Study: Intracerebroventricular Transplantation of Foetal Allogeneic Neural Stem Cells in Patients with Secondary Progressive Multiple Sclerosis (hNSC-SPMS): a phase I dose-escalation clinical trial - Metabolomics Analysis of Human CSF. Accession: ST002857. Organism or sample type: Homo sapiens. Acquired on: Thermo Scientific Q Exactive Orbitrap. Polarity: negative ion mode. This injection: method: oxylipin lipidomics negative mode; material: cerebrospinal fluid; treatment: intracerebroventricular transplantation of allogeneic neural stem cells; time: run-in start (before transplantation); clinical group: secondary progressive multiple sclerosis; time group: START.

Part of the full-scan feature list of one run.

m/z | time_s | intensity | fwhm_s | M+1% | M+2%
297.5097 | 242 | 3.4e4 | 2 | - | -
225.1241 | 242 | 2.8e4 | 5 | - | -
225.1110 | 242 | 2.6e4 | 5 | - | -
153.0570 | 242 | 2.4e4 | 2 | - | -
198.1128 | 242 | 2.3e4 | 32 | - | -
157.1222 | 242 | 2.2e4 | 4 | - | -
295.1372 | 242 | 2.1e4 | 6 | - | -
114.0183 | 242 | 2.0e4 | 40 | - | -
257.1393 | 242 | 2.0e4 | 7 | - | -
316.0572 | 242 | 2.6e5 | 3 | - | -
301.0055 | 242 | 2.6e5 | 2 | 17 | -
312.4981 | 242 | 2.2e5 | 2 | 33 | 20
133.0677 | 242 | 1.8e5 | 2 | 14 | -
317.0542 | 242 | 1.8e5 | 2 | 26 | -
297.5793 | 242 | 1.6e5 | 2 | 23 | -
558.0169 | 242 | 1.4e5 | 3 | 32 | 16
138.0258 | 242 | 1.3e5 | 2 | - | -
302.9846 | 242 | 5.7e4 | 2 | - | -
333.1384 | 242 | 5.4e4 | 5 | - | -
264.9829 | 242 | 5.3e4 | 2 | - | -
458.9681 | 242 | 5.1e4 | 2 | - | -
151.0784 | 242 | 5.1e4 | 2 | - | -
226.9865 | 242 | 5.0e4 | 2 | - | -
383.0508 | 242 | 5.0e4 | 3 | - | -
257.2122 | 242 | 4.1e4 | 5 | - | -
179.0736 | 242 | 3.5e4 | 2 | - | -
403.0480 | 242 | 2.9e4 | 3 | - | -
455.9851 | 242 | 2.8e4 | 3 | - | -
127.0380 | 242 | 2.8e4 | 3 | - | -
429.0472 | 242 | 2.7e4 | 2 | - | -
361.0627 | 242 | 2.7e4 | 2 | - | -
284.9913 | 242 | 2.5e4 | 3 | - | -
267.0540 | 242 | 2.3e4 | 3 | - | -
222.1243 | 242 | 2.0e4 | 12 | - | -
223.1446 | 242 | 1.9e4 | 6 | - | -
416.0014 | 242 | 1.3e5 | 3 | 35 | -
313.6631 | 242 | 6.9e4 | 2 | - | -
277.1441 | 242 | 4.5e4 | 3 | - | -
201.1489 | 242 | 4.2e4 | 4 | - | -
456.9676 | 242 | 3.9e4 | 2 | - | -
